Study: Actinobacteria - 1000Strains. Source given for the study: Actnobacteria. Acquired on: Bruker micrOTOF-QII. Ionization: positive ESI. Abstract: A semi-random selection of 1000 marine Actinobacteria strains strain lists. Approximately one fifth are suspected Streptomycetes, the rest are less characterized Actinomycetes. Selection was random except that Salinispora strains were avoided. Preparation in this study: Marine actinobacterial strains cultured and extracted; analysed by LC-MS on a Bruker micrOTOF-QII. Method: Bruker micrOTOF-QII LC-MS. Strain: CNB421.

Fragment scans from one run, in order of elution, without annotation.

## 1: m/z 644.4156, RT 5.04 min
207.1342=5  228.1357=5  234.1502=8  256.1326=10  262.1450=3  274.1425=5  280.1543=7  302.1374=7  320.1501=12  362.1600=7  472.2650=13  473.2708=4  474.2772=10  477.3191=3  532.2861=7  534.3035=10  584.3894=18  585.3987=9  586.4085=18  587.4133=4  642.4251=44  644.4130=100

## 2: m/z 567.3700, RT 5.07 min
179.0623=5  197.0782=6  198.0789=7  226.9492=8  277.1771=5  391.2064=8  392.2108=6  451.2298=7  452.2429=8  504.3366=14  563.3545=31  564.3564=100  565.3629=30

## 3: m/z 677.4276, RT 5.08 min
279.0834=4  505.2756=15  506.2853=7  565.2929=7  613.3618=3  617.4034=19  618.4071=12  619.4081=4  642.4319=11  642.9234=7  674.4693=8  675.4683=5  677.4241=100

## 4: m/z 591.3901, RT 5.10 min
367.1433=1  461.2531=2  479.2617=10  480.2668=4  517.3046=1  591.3876=100

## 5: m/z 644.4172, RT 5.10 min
216.1335=5  234.1472=5  244.1289=7  262.1424=13  280.1556=20  305.1748=6  362.1601=9  414.2620=15  472.2691=13  474.2831=26  477.3187=28  478.3193=10  526.3903=11  532.2841=7  534.3057=11  584.3922=19  585.3940=7  586.4096=51  587.4160=10  641.4484=10  642.4355=19  644.4155=100

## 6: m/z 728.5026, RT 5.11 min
282.1507=1  300.1595=2  306.1710=1  346.1677=2  361.2104=1  388.2473=2  555.3446=1  667.4653=2  670.4327=2  672.4466=2  725.4738=2  726.4794=1  728.4991=100

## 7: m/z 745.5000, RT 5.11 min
249.1588=7  277.1553=14  295.1679=8  379.2170=18  461.2274=5  491.3496=16  551.3669=5  573.3459=14  663.4941=22  664.4988=11  685.4766=60  686.4797=39  687.4884=7  743.4511=5  745.4979=100

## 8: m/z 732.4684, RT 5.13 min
672.4487=3  728.4980=29  729.0009=100  729.5026=56  730.0035=26  730.4892=7  732.4638=22

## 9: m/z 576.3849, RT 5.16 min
576.3843=100

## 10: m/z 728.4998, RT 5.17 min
361.2100=8  388.2462=14  389.2669=6  477.3202=5  555.3452=5  659.4650=7  728.4999=100

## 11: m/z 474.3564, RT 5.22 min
360.2228=5  362.2278=22  363.2356=4  472.3405=9  474.3546=100

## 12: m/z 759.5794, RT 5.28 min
279.1557=4  391.2818=100  392.2848=21  393.2860=2  757.5185=88  758.0215=85

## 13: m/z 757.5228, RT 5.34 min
226.9488=3  757.5208=100

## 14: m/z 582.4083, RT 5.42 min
581.3604=5  582.4017=100  582.9051=63

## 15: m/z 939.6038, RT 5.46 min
219.1709=1  661.4103=2  662.4035=1  939.5981=100

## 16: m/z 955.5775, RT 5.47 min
953.5492=5  955.5677=100

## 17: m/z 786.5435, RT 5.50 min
727.5275=2  728.5199=2  786.5417=100

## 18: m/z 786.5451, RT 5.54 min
786.5438=100  787.0432=87

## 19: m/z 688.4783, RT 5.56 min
205.0832=6  244.1291=7  251.0921=17  262.1418=7  308.1535=5  516.3261=15  576.3453=7  628.4515=21  629.4677=7  631.4266=6  686.1447=10  686.4674=38  686.8134=11  688.4736=100

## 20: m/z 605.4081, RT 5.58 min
161.0515=1  179.0638=1  189.0533=1  197.0806=1  207.0621=3  225.0738=6  226.0791=1  281.1373=1  299.1464=1  321.1319=3  433.2579=7  434.2594=2  489.3213=1  490.3110=1  493.2769=7  494.2843=2  545.3824=14  546.3855=4  547.3885=2  602.4403=7  603.4407=5  605.4032=100

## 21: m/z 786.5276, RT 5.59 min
254.1467=3  282.1450=10  300.1600=8  301.1619=3  318.1692=9  328.1555=3  346.1620=17  347.1683=2  364.1754=3  442.2189=4  554.3416=4  555.3440=3  614.3700=7  615.3783=3  666.4657=7  667.4726=3  726.4944=9  727.5123=7  728.5132=2  786.5187=100

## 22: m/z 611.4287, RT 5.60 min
607.4169=4  608.4164=6  611.4272=100

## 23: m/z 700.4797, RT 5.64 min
226.9491=12  228.1358=2  246.1473=3  256.1334=6  274.1422=4  292.1574=2  302.1426=4  320.1512=12  416.2033=4  417.2061=2  528.3281=18  529.3362=5  588.3525=4  589.3494=3  640.4548=14  641.4650=5  700.4766=100

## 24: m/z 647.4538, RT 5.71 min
423.1966=4  517.3071=3  535.3232=8  536.3295=4  647.4514=100

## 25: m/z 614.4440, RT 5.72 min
390.1934=14  391.1839=3  502.3104=22  503.3186=8  611.4231=6  611.9224=3  614.4412=100

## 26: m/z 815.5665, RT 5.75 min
814.5486=4  815.5628=100  816.0615=88

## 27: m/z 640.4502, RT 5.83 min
640.4434=100  640.9484=69

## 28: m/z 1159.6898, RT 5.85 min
1159.6838=100

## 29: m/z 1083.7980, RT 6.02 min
263.1981=2  313.1819=26  314.1846=5  315.1783=1  553.3920=100  554.3940=29  555.3914=7

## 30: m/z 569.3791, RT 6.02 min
226.9485=3  401.2000=2  569.3856=100

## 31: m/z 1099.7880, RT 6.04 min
226.9475=3  263.1977=2  294.9358=1  313.1812=26  314.1854=4  315.1786=1  362.9261=2  430.9142=2  553.3898=100  554.3928=22  555.3903=8  556.3926=2  569.3782=6  570.3770=2

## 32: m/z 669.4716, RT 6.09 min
226.9491=11  669.4641=100

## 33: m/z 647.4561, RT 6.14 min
423.1907=6  535.3192=16  536.3251=6  537.3273=4  647.4489=100

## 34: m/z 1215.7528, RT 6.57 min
226.9504=2  1159.6891=2  1215.7488=100

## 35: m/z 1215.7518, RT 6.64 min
1214.7472=2  1215.7496=100

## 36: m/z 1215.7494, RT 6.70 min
226.9460=4  1213.7289=100  1215.7429=100

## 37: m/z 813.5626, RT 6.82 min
813.5585=100

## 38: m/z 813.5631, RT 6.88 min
226.9468=1  813.5602=100

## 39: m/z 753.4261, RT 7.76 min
685.4363=100  686.4385=52  687.4468=10  688.4436=2  709.3796=3  710.3840=3  711.3786=2

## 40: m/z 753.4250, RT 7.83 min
685.4367=23  686.4390=9  687.4540=4  693.3535=13  694.3535=7  695.3472=7  709.3809=100  710.3864=60  711.3830=60  712.3831=28  713.3807=7

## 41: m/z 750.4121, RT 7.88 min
631.4270=2  632.4274=1  653.3229=3  654.3160=2  655.3146=1  693.3517=9  694.3475=6  695.3482=7  696.3558=2  709.3807=100  710.3838=48  711.3821=60  712.3820=15  713.3809=1  750.4100=2

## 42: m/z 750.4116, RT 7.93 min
631.4340=2  653.3138=2  655.3221=1  693.3482=11  694.3542=4  695.3492=4  696.3498=2  709.3821=100  710.3849=51  711.3812=53  712.3849=10  750.4116=1

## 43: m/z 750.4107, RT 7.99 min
521.2256=1  653.3082=2  654.3116=1  655.3146=1  693.3491=11  694.3521=3  695.3459=4  696.3525=1  709.3802=100  710.3828=39  711.3785=54  712.3828=15  713.3778=2
